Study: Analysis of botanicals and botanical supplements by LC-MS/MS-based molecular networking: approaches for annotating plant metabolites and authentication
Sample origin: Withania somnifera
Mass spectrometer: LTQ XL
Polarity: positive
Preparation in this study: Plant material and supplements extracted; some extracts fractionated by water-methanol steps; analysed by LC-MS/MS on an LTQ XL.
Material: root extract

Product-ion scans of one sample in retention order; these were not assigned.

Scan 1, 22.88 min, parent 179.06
<mass>94.83 106.82 108.96 118.97 120.99 122.93 132.92 134.94 136.92 137.87 150.99 160.96</mass>
<h>70 48 90 50 207 139 90 72 1000 331 172 667</h>

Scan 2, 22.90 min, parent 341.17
<mass>103.15 122.82 125.15 135.12 137.02 138.95 159.00 163.05 177.15 179.06 180.91 183.06 209.06 211.19 213.07 223.14 225.19 229.03 234.88 241.15 249.16 253.03 255.08 266.52 267.19 280.06 281.01 283.06 285.38 295.03 296.30 299.35 305.17 323.12 326.08 335.21</mass>
<h>50 68 105 47 80 46 47 67 81 57 131 77 334 91 56 51 77 58 47 143 48 219 69 74 292 234 71 124 160 56 149 75 326 1000 44 91</h>

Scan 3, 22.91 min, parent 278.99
<mass>94.95 109.07 121.01 122.90 125.06 137.03 149.05 150.93 153.03 158.89 160.87 163.01 165.11 172.94 174.85 177.11 179.09 180.93 190.98 195.16 201.06 203.08 205.12 209.02 219.14 221.00 223.08 233.12 235.27 236.06 238.00 243.11 255.97 260.13 261.18 279.23</mass>
<h>46 119 75 109 48 144 52 65 77 42 37 82 69 57 37 96 75 75 113 59 145 112 59 100 193 503 186 105 105 128 798 307 99 81 1000 63</h>

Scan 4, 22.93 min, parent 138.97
<mass>68.90 78.99 80.92 92.94 94.90 95.93 96.88 97.83 110.90 120.99 139.05</mass>
<h>56 32 36 89 170 59 508 59 275 1000 190</h>

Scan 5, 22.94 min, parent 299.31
<mass>98.91 99.94 108.77 116.97 123.12 125.07 139.10 164.98 172.25 173.21 182.95 197.01 198.19 199.08 199.99 205.04 211.04 214.02 216.99 221.05 225.05 228.88 234.91 238.10 239.13 241.01 243.06 253.12 254.24 257.99 263.06 268.25 269.26 271.18 281.10 282.23</mass>
<h>471 54 59 74 98 43 66 38 55 38 78 58 40 64 37 38 54 97 47 88 110 57 48 388 100 103 98 245 642 68 98 1000 37 219 937 553</h>

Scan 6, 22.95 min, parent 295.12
<mass>108.91 110.70 122.98 136.77 147.00 148.99 151.07 167.00 171.08 175.21 178.95 181.11 190.94 194.99 198.92 201.12 207.05 211.01 219.07 221.14 223.06 225.05 231.20 233.08 235.00 237.03 239.19 240.93 249.12 251.12 253.15 254.04 259.14 267.18 277.14 295.28</mass>
<h>32 22 64 29 27 81 49 23 29 33 23 40 40 41 29 35 191 41 24 74 40 26 25 27 111 186 138 25 117 28 27 30 112 36 1000 34</h>

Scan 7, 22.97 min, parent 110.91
<mass>68.83 82.90 90.36 92.98 99.22 110.89</mass>
<h>101 41 1000 52 125 66</h>

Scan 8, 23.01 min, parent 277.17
<mass>94.98 120.95 122.95 133.08 135.04 137.01 147.14 148.94 160.97 163.01 164.97 168.99 171.07 173.02 175.10 177.01 178.97 181.02 184.99 189.05 193.00 203.06 206.98 213.01 217.12 218.96 221.20 231.14 235.00 235.94 241.10 247.24 249.21 259.19</mass>
<h>29 46 21 23 27 21 33 91 78 61 55 25 44 43 49 62 64 85 35 79 30 22 106 24 63 57 76 181 508 418 301 33 75 1000</h>

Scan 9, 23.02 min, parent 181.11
<mass>80.78 94.88 96.98 106.99 108.96 110.97 120.97 122.88 124.90 134.94 136.91 138.81 139.86 145.03 153.04 163.02</mass>
<h>22 41 22 88 86 101 302 374 132 188 63 207 107 29 36 1000</h>

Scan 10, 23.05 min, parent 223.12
<mass>80.86 94.89 106.96 109.00 120.99 122.92 126.99 131.01 135.00 144.96 147.06 149.02 161.01 162.93 165.02 167.02 177.01 179.76 181.12 181.86 187.04 192.97 195.05 205.09 206.99</mass>
<h>40 100 34 104 54 112 34 41 32 67 525 77 141 172 194 57 211 23 107 22 677 25 95 1000 56</h>

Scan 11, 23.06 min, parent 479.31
<mass>207.01 221.04 235.07 246.95 265.01 307.46 321.28 333.49 335.28 339.03 347.31 349.27 361.33 365.24 373.35 375.41 377.29 379.24 385.21 391.27 401.17 403.16 404.63 405.37 407.27 415.23 417.29 418.56 419.27 421.20 425.36 433.17 435.30 443.35 461.33 473.33</mass>
<h>57 59 56 83 74 101 46 109 81 63 75 177 85 71 84 80 149 106 64 181 50 76 56 92 90 70 176 58 672 510 108 112 59 196 1000 72</h>

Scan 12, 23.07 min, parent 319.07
<mass>94.77 109.07 118.99 150.90 159.14 162.92 175.03 178.85 186.96 189.07 190.88 193.05 199.96 201.09 202.12 204.95 217.03 219.07 221.02 231.07 233.10 248.05 249.01 254.96 256.22 257.29 258.18 259.37 261.08 263.08 273.10 274.91 277.10 278.06 300.61 301.30</mass>
<h>54 96 58 67 100 116 83 141 164 72 70 98 74 144 104 189 123 230 184 60 67 57 109 255 208 1000 120 125 825 65 289 67 119 69 427 860</h>
